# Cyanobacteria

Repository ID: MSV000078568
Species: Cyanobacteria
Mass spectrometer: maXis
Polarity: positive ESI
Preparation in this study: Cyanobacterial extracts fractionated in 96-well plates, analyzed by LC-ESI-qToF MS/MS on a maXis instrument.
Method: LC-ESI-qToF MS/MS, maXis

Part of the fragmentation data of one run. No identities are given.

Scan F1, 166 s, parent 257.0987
**dominant (>33%)** 255.118; 257.099
**intermediate (8-33%)** 134.959; 196.956; 219.096; 233.073; 255.085
**minor (<8%)** 104.044; 125.098; 135.083; 144.065; 146.013; 161.097; 163.057; 167.046; 167.085; 179.963; 181.044; 192.075; 197.968; 199.027; 211.143; 212.018; 218.938; 221.094; 229.046; 237.110; 255.030

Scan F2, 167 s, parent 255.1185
**dominant (>33%)** 255.120
**intermediate (8-33%)** 123.045
**minor (<8%)** 123.083; 125.094; 135.078; 152.963; 153.039; 162.047; 162.965; 163.107; 167.953; 170.069; 175.079; 176.050; 178.023; 178.939; 179.099; 185.984; 190.072; 193.082; 201.060; 204.091; 213.938; 214.993; 216.939; 222.083; 240.061; 253.105

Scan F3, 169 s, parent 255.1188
**dominant (>33%)** 253.102; 255.120
**intermediate (8-33%)** 123.039; 137.094; 145.031; 151.073; 173.002; 175.079; 177.062; 179.070; 183.037; 191.020; 197.084; 221.078; 252.952; 253.137
**minor (<8%)** 119.051; 133.103; 147.119; 149.033; 153.012; 163.121; 178.954; 179.106; 197.117; 216.039; 223.129; 235.126

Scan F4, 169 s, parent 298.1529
**dominant (>33%)** 219.098; 298.154
**intermediate (8-33%)** 108.078; 131.010; 133.071; 179.105; 220.099; 237.112
**minor (<8%)** 105.027; 123.050; 124.067; 134.053; 137.056; 172.069; 177.055; 179.068; 190.080; 204.086; 223.123; 235.107; 238.113; 239.111; 241.160; 247.050; 260.125; 261.139; 269.062; 274.988

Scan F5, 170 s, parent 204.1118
**dominant (>33%)** 204.112
**intermediate (8-33%)** 159.054
**minor (<8%)** 76.981; 104.047; 118.017; 119.048; 131.059; 133.051; 134.059; 134.942; 143.059; 149.094; 150.951; 157.029; 160.060; 161.068; 161.101; 162.105; 162.972; 163.055; 172.062; 175.048; 175.941; 180.982; 188.085; 189.088; 192.051; 202.098

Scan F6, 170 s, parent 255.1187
**dominant (>33%)** 255.118
**intermediate (8-33%)** 175.074; 234.951; 253.102; 253.144
**minor (<8%)** 97.993; 112.078; 113.058; 123.045; 131.056; 133.067; 133.998; 135.034; 147.114; 174.053; 175.003; 181.052; 185.116; 191.061; 192.036; 193.017; 195.029; 200.079; 203.066; 210.077; 237.107; 239.088; 253.068

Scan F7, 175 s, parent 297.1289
**dominant (>33%)** 219.098
**intermediate (8-33%)** 220.103; 237.109; 297.130
**minor (<8%)** 100.999; 148.111; 207.100; 223.119; 260.128; 277.104; 279.117; 295.114; 295.156; 295.208

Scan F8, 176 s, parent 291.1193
**dominant (>33%)** 230.107; 239.110; 291.119
**intermediate (8-33%)** 119.044; 139.107; 141.051; 151.070; 173.070; 193.039; 206.047; 214.089; 220.092; 221.097; 223.121; 233.075; 248.117; 252.087; 255.168; 271.088; 272.999; 274.012; 274.995; 276.009; 278.086; 289.031; 289.101; 289.141; 289.187

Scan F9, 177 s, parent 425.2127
**dominant (>33%)** 425.212
**intermediate (8-33%)** 321.166; 423.200
**minor (<8%)** 155.066; 164.046; 167.108; 179.104; 197.116; 198.121; 211.098; 217.105; 227.089; 235.098; 241.136; 247.134; 251.086; 252.083; 253.122; 278.100; 280.146; 281.149; 292.164; 293.178; 307.117; 322.169; 323.168; 407.211; 408.384

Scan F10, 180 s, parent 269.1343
**dominant (>33%)** 267.119; 269.135
**intermediate (8-33%)** 193.081; 205.085; 267.159
**minor (<8%)** 101.991; 111.040; 119.096; 149.095; 157.095; 187.077; 188.072; 189.038; 189.086; 194.087; 203.074; 209.078; 220.080; 221.156; 229.069; 233.124; 235.131; 248.093; 249.145; 251.132; 256.086; 258.105; 258.133

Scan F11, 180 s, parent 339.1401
**dominant (>33%)** 339.141
**intermediate (8-33%)** 133.071; 171.057; 179.113; 221.125; 241.149; 263.123; 284.105; 292.192; 320.168; 337.121; 337.160
**minor (<8%)** 145.079; 147.116; 157.097; 164.940; 175.068; 179.004; 188.098; 189.074; 191.069; 199.075; 206.043; 212.090; 240.153; 244.052; 259.128; 300.278

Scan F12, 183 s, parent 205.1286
**dominant (>33%)** 178.119; 205.129
**intermediate (8-33%)** 109.063; 109.100; 123.027; 131.081; 134.980; 135.080; 143.082; 147.078; 149.032; 149.093; 153.017; 154.058; 156.048; 162.976; 173.129; 183.033; 189.083; 191.143
**minor (<8%)** 119.049; 146.059; 153.071; 159.052; 169.082; 172.070; 184.089; 194.102

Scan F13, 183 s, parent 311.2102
**dominant (>33%)** 203.153; 311.211
**intermediate (8-33%)** 117.066; 309.136; 309.164
**minor (<8%)** 124.081; 134.094; 146.032; 155.067; 160.112; 181.112; 182.219; 184.102; 184.991; 196.076; 201.018; 204.158; 216.156; 233.115; 233.148; 235.096; 241.086; 250.103; 264.185; 271.081; 285.084; 293.137; 309.191

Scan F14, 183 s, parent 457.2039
**dominant (>33%)** 457.205
**intermediate (8-33%)** 135.055; 163.110; 177.089; 179.102; 181.124; 193.091; 219.048; 222.109; 237.143; 243.093; 245.099; 259.055; 261.113; 265.149; 267.085; 275.030; 281.136; 293.079; 333.069; 333.095; 362.168; 410.236; 439.225; 454.247; 455.188; 455.231; 455.251

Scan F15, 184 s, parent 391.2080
**dominant (>33%)** 391.207
**intermediate (8-33%)** 110.104; 134.076; 152.093; 173.128; 177.086; 203.080; 259.126; 261.096; 283.149; 294.174; 303.148; 315.105; 329.085; 333.658; 349.158; 373.204; 389.191; 389.233
**minor (<8%)** 142.979; 191.146; 207.053; 211.120; 240.141; 249.116; 281.134; 286.192; 302.985

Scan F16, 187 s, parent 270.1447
**dominant (>33%)** 270.143
**intermediate (8-33%)** 107.093; 129.024; 129.071; 167.010; 180.043; 193.084; 193.121; 200.057; 202.069; 205.078; 209.046; 253.131
**minor (<8%)** 84.944; 107.023; 109.100; 142.121; 166.098; 176.097; 178.105; 178.988; 185.035; 186.132; 188.020; 195.174; 214.042; 222.107; 252.777

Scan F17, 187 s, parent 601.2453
**dominant (>33%)** 601.245
**intermediate (8-33%)** 183.058; 195.110; 206.081; 213.071; 217.079; 217.108; 219.118; 268.146; 270.146; 289.135; 293.168; 296.068; 349.196; 353.153; 385.144; 409.153; 411.163; 412.160; 421.288; 433.218; 504.266
**minor (<8%)** 189.025; 207.105; 295.140; 299.116; 355.143; 375.180

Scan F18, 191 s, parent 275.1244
**dominant (>33%)** 275.124
**minor (<8%)** 107.084; 109.065; 157.056; 157.104; 158.106; 167.107; 174.106; 198.057; 203.086; 211.152; 215.078; 218.994; 219.139; 221.103; 231.141; 239.143; 241.111; 243.102; 244.112; 253.140; 255.025; 255.168; 257.124; 257.159; 258.112; 259.123; 262.146

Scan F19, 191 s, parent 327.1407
**dominant (>33%)** 327.141
**intermediate (8-33%)** 112.991; 165.089; 218.097; 235.106; 293.203; 307.191; 325.115; 325.162
**minor (<8%)** 95.087; 133.062; 134.986; 137.059; 159.121; 179.102; 181.116; 192.069; 192.091; 213.073; 215.083; 223.095; 264.148; 281.127; 283.113; 285.292; 302.216; 309.199; 310.237

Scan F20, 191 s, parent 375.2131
**dominant (>33%)** 373.193; 375.214
**intermediate (8-33%)** 95.046; 105.069; 121.042; 121.066; 128.065; 130.075; 135.080; 145.103; 148.991; 149.102; 159.116; 164.075; 172.087; 179.104; 185.137; 203.137; 219.136; 225.107; 226.094; 279.172; 294.221; 295.192; 329.078; 345.164; 357.204; 373.202

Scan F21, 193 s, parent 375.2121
**dominant (>33%)** 375.214
**intermediate (8-33%)** 109.096; 111.080; 137.056; 195.066; 201.088; 219.095; 244.106; 277.220; 281.114; 358.222; 373.158; 373.198
**minor (<8%)** 98.973; 142.076; 146.073; 151.111; 157.094; 159.074; 185.054; 187.033; 247.717; 251.088; 259.213; 262.111; 270.069; 297.141; 307.105

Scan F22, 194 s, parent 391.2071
**dominant (>33%)** 389.191; 391.207
**intermediate (8-33%)** 373.198
**minor (<8%)** 96.075; 125.061; 143.084; 163.077; 204.174; 209.080; 215.185; 224.985; 249.091; 263.131; 277.141; 283.214; 285.113; 287.143; 291.162; 303.116; 311.150; 313.156; 331.143; 343.151; 355.204; 359.190; 373.289; 374.202; 375.216

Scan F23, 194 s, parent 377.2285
**dominant (>33%)** 377.229
**intermediate (8-33%)** 109.099; 135.113; 143.082; 375.156; 375.213
**minor (<8%)** 113.996; 117.066; 121.064; 131.074; 133.103; 148.072; 156.108; 177.084; 180.073; 205.081; 222.110; 233.081; 237.079; 253.211; 278.013; 279.189; 305.154; 315.192; 331.127; 334.142; 339.989; 345.193

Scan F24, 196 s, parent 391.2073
**dominant (>33%)** 391.207
**intermediate (8-33%)** 389.192
**minor (<8%)** 118.069; 129.049; 143.074; 156.112; 159.073; 165.091; 197.061; 221.162; 252.185; 259.142; 283.154; 291.119; 303.123; 307.154; 308.092; 313.038; 315.091; 331.177; 345.164; 359.170; 373.143; 373.191; 374.222; 388.195; 388.234; 389.089

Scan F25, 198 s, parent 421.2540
**dominant (>33%)** 419.237; 421.253
**intermediate (8-33%)** 105.071; 123.080; 135.078; 151.110; 167.074; 179.044; 181.031; 206.029; 227.086; 232.150; 233.047; 233.091; 237.082; 246.072; 248.131; 281.134; 285.093; 301.214; 322.141; 363.135; 373.663; 383.710; 387.207; 407.241; 418.219; 419.172

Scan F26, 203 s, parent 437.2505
**dominant (>33%)** 437.250
**intermediate (8-33%)** 435.232
**minor (<8%)** 147.114; 159.076; 205.084; 208.103; 234.120; 251.126; 253.101; 261.145; 267.051; 273.099; 278.145; 287.153; 297.176; 325.122; 347.201; 349.156; 352.136; 357.201; 373.198; 393.124; 393.190; 394.212; 403.261; 411.201; 434.218; 435.325

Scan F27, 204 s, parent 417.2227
**dominant (>33%)** 415.216; 417.225
**intermediate (8-33%)** 113.056; 114.066; 119.083; 121.061; 127.078; 129.090; 135.078; 157.091; 157.114; 159.101; 166.830; 177.051; 185.126; 185.961; 191.146; 196.076; 204.153; 206.166; 212.104; 251.058; 253.159; 267.061; 269.189; 297.179; 339.195; 374.147

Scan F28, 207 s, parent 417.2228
**dominant (>33%)** 415.207; 417.225
**intermediate (8-33%)** 133.064; 136.121; 141.056; 145.098; 147.027; 151.115; 155.065; 167.007; 175.008; 177.097; 187.093; 193.083; 213.091; 219.083; 220.112; 225.038; 233.072; 276.108; 297.174; 314.141; 316.194; 323.112; 323.144; 373.170; 395.163; 415.043

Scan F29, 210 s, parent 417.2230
**dominant (>33%)** 417.223
**intermediate (8-33%)** 161.095; 415.206
**minor (<8%)** 110.033; 123.083; 145.084; 149.059; 152.948; 163.068; 169.027; 177.090; 181.063; 198.105; 207.136; 210.172; 221.100; 239.143; 254.031; 269.143; 293.162; 301.210; 356.241; 373.069; 374.155; 379.223; 395.226; 407.138; 411.192

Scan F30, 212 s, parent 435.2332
**dominant (>33%)** 435.233
**intermediate (8-33%)** 347.145; 418.233; 433.219
**minor (<8%)** 148.986; 159.128; 167.063; 177.049; 179.064; 191.066; 243.133; 247.128; 248.111; 265.100; 289.178; 291.121; 307.142; 348.147; 351.139; 353.160; 360.790; 369.151; 401.224; 409.190; 417.217; 417.264; 419.238; 429.223
